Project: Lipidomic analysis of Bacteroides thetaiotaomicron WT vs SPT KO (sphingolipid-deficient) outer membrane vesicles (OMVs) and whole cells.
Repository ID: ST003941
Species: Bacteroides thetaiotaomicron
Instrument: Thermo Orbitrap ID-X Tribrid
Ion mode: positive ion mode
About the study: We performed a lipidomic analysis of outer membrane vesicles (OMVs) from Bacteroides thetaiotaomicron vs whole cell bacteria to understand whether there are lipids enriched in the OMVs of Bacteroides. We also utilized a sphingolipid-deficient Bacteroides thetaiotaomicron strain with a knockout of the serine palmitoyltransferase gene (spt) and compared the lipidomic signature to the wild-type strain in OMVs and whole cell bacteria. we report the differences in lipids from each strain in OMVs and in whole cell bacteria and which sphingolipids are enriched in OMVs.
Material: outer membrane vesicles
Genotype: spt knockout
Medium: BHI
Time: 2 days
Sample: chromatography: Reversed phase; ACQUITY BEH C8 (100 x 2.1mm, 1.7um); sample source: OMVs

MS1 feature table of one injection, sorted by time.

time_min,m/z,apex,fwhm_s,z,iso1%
0.51,428.214,4.7e4,4,-,-
0.52,440.214,2.0e5,3,1,23
0.52,387.272,1.1e5,4,1,17
0.52,292.166,1.1e5,3,-,-
0.52,272.160,1.0e5,3,-,-
0.52,469.204,1.0e5,3,1,17
0.52,527.246,8.0e4,3,-,-
0.52,282.142,6.3e4,3,-,-
0.52,366.177,5.6e4,3,-,-
0.52,279.137,4.7e4,2,-,-
0.52,375.224,1.7e5,4,1,23
0.52,357.213,1.6e5,4,1,22
0.52,306.081,9.8e4,4,-,-
0.52,474.196,7.6e4,2,-,-
0.52,452.214,7.0e4,3,-,-
0.52,491.186,6.6e4,3,1,23
0.52,612.299,5.8e4,5,-,-
0.53,234.085,1.9e5,2,-,-
0.53,434.165,1.5e5,3,1,16
0.53,228.171,5.7e4,3,-,-
0.53,356.145,5.5e4,3,-,-
0.53,345.213,5.1e4,2,-,-
0.54,412.183,2.0e5,3,1,18
0.54,456.147,5.8e4,3,-,-
0.54,385.220,9.4e4,3,1,20
0.54,290.086,8.5e4,2,-,-
0.55,513.230,8.1e4,3,1,20
0.55,288.149,6.0e4,2,-,-
0.56,582.288,2.0e5,4,1,27
0.56,366.214,1.9e5,4,1,22
0.56,248.101,1.3e5,2,-,-
0.56,308.122,9.9e4,4,1,14
0.56,373.219,9.1e4,2,-,-
0.56,535.212,9.1e4,3,1,21
0.56,242.938,8.4e4,3,-,-
0.56,407.229,8.3e4,3,-,-
0.56,624.878,5.7e4,2,-,-
0.56,463.186,5.2e4,2,-,-
0.56,296.158,4.8e4,2,-,-
0.56,369.225,4.6e4,3,-,-
0.56,324.988,2.4e5,2,-,-
0.56,261.144,2.1e5,2,1,12
0.56,249.085,1.7e5,4,-,-
0.56,404.929,1.7e5,2,-,-
0.56,377.143,1.6e5,2,-,-
0.56,508.961,1.4e5,2,-,-
0.56,604.270,1.4e5,3,1,30
0.56,462.888,1.1e5,2,-,-
0.56,486.979,1.0e5,2,-,-
0.56,566.919,9.7e4,2,-,-
0.56,274.091,7.4e4,2,-,-
0.56,303.006,7.3e4,2,-,-
0.56,283.126,7.3e4,2,-,-
0.56,480.962,7.0e4,2,-,-
0.56,355.161,6.8e4,2,-,-
0.56,464.884,6.7e4,2,-,-
0.56,399.125,6.2e4,2,-,-
0.56,340.953,5.1e4,2,-,-
0.56,406.926,4.9e4,2,-,-
0.56,520.846,4.8e4,2,-,-
0.57,400.219,2.9e5,5,1,20
0.57,422.201,2.8e5,2,1,20
0.57,314.111,2.1e5,2,1,14
0.57,269.161,2.1e5,4,1,13
0.57,267.077,1.8e5,2,-,-
0.57,237.085,7.0e4,3,-,-
0.57,417.192,5.7e4,3,-,-
0.57,524.781,4.9e4,3,2,43
0.57,570.288,4.8e4,2,-,-
0.58,435.235,2.5e5,2,1,21
0.58,701.287,2.0e5,2,1,32
0.58,365.180,2.0e5,2,-,-
0.58,379.676,1.6e5,2,2,33
0.58,237.121,1.5e5,5,1,11
0.58,679.305,1.4e5,3,1,38
0.58,430.172,1.3e5,2,-,-
0.58,245.095,1.2e5,2,-,-
0.58,478.191,7.9e4,3,-,-
0.58,723.269,6.7e4,2,-,-
0.58,460.180,6.2e4,2,-,-
0.58,273.132,5.4e4,2,-,-
0.58,438.198,5.3e4,2,-,-
0.58,456.209,5.1e4,3,-,-
0.58,736.363,2.3e5,2,1,34
0.58,758.345,2.1e5,2,1,40
0.58,390.667,1.6e5,2,2,35
0.58,449.214,1.2e5,3,-,-
0.58,566.293,1.2e5,2,1,26
0.58,401.658,9.9e4,2,2,46
0.58,227.103,9.8e4,4,-,-
0.58,271.176,6.0e4,2,-,-
0.58,375.235,5.6e4,2,-,-
0.59,233.090,2.0e5,2,-,-
0.59,294.155,1.3e5,3,-,-
0.59,448.180,9.9e4,2,-,-
0.59,341.182,9.2e4,2,-,-
0.59,437.251,9.1e4,2,-,-
0.59,426.198,6.9e4,2,-,-
0.59,549.278,6.0e4,2,-,-
0.59,632.265,5.4e4,2,-,-
0.60,521.269,3.1e5,2,1,25
0.60,653.362,2.4e5,2,1,31
0.60,499.288,2.4e5,2,1,23
0.60,316.137,1.8e5,2,-,-
0.60,276.144,1.7e5,3,-,-
0.60,622.282,1.3e5,3,-,-
0.60,644.265,1.3e5,2,1,35
0.60,285.179,1.2e5,2,-,-
0.60,552.230,1.0e5,2,-,-
0.60,361.245,8.2e4,2,-,-
0.60,339.164,6.3e4,2,-,-
0.60,564.282,6.2e4,2,-,-
0.60,537.228,6.1e4,2,-,-
0.60,331.234,6.0e4,3,-,-
0.60,538.286,5.6e4,2,-,-
0.60,575.274,4.7e4,2,-,-
0.60,346.137,3.2e5,2,-,-
0.60,329.182,1.6e5,4,-,-
0.60,582.325,1.3e5,3,-,-
0.60,329.142,1.1e5,1,-,-
0.60,479.223,9.7e4,1,-,-
0.60,457.241,9.5e4,3,-,-
0.60,310.176,9.4e4,2,-,-
0.60,705.319,7.6e4,3,-,-
0.60,359.240,7.5e4,1,-,-
0.60,515.246,7.1e4,2,-,-
0.60,344.182,6.9e4,4,-,-
0.60,555.288,5.9e4,2,-,-
0.60,389.251,5.8e4,2,-,-
0.60,444.209,5.8e4,2,-,-
0.60,502.228,5.2e4,2,-,-
0.60,741.847,5.1e4,1,-,-
0.60,317.218,4.9e4,2,-,-
0.61,240.084,3.1e5,3,-,-
0.61,276.171,2.6e5,2,-,-
0.61,554.293,1.4e5,2,-,-
0.61,293.113,1.2e5,2,-,-
0.61,576.275,1.2e5,2,-,-
0.61,294.142,1.0e5,6,-,-
0.62,510.232,3.1e5,2,-,-
0.62,584.304,3.1e5,2,-,-
0.62,247.111,3.1e5,2,-,-
0.62,523.249,3.1e5,2,-,-
0.62,501.267,2.8e5,2,-,-
0.62,454.266,2.7e5,2,-,-
0.62,357.213,2.4e5,2,-,-
0.62,360.213,2.3e5,2,-,-
0.62,606.286,2.2e5,2,-,-
0.62,744.353,2.1e5,2,-,-
0.62,368.193,2.0e5,2,-,-
0.62,580.271,1.9e5,2,-,-
0.62,554.304,1.9e5,2,-,-
0.62,553.289,1.9e5,3,-,-
0.62,738.378,1.9e5,2,-,-
0.62,648.297,1.8e5,2,-,-
0.62,717.319,1.8e5,2,-,-
0.62,431.214,1.7e5,2,-,-
0.62,695.340,1.6e5,3,-,-
0.62,748.374,1.5e5,3,-,-
0.62,382.195,1.5e5,2,-,-
0.62,458.225,1.4e5,2,-,-
0.62,778.372,1.3e5,2,-,-
0.62,561.265,1.3e5,2,-,-
0.62,689.324,1.3e5,2,-,-
0.62,426.235,1.3e5,2,-,-
0.62,614.255,1.2e5,3,-,-
0.62,547.250,1.1e5,3,-,-
0.62,387.235,1.1e5,2,-,-
0.62,334.174,1.1e5,5,-,-
0.62,486.267,1.0e5,3,-,-
0.62,666.345,9.6e4,2,-,-
0.62,612.347,9.4e4,3,-,-
0.62,458.261,8.9e4,3,-,-
0.62,823.395,8.6e4,2,-,-
0.62,353.180,8.5e4,2,-,-
0.62,624.335,3.3e5,2,-,-
0.62,372.187,3.2e5,2,-,-
0.62,598.331,3.1e5,2,-,-
0.62,478.228,3.0e5,2,-,-
0.62,466.228,3.0e5,2,-,-
0.62,444.245,3.0e5,2,-,-
0.62,378.203,2.8e5,1,1,41
0.62,618.323,2.8e5,2,-,-
0.62,616.293,2.8e5,2,-,-
0.62,471.256,2.8e5,2,-,-
0.62,322.174,2.8e5,1,-,-
0.62,632.302,2.8e5,2,-,-
0.62,242.186,2.7e5,2,-,-
0.62,421.168,2.6e5,1,-,-
0.62,462.215,2.6e5,2,-,-
0.62,878.439,2.6e5,2,-,-
0.62,566.293,2.6e5,2,-,-
0.62,233.150,2.5e5,1,-,-
0.62,546.292,2.5e5,1,-,-
0.62,485.272,2.5e5,2,-,-
0.62,549.295,2.5e5,2,-,-
0.62,539.319,2.5e5,2,-,-
0.62,338.169,2.4e5,2,-,-
0.62,366.214,2.3e5,2,-,-
0.62,459.280,2.3e5,1,-,-
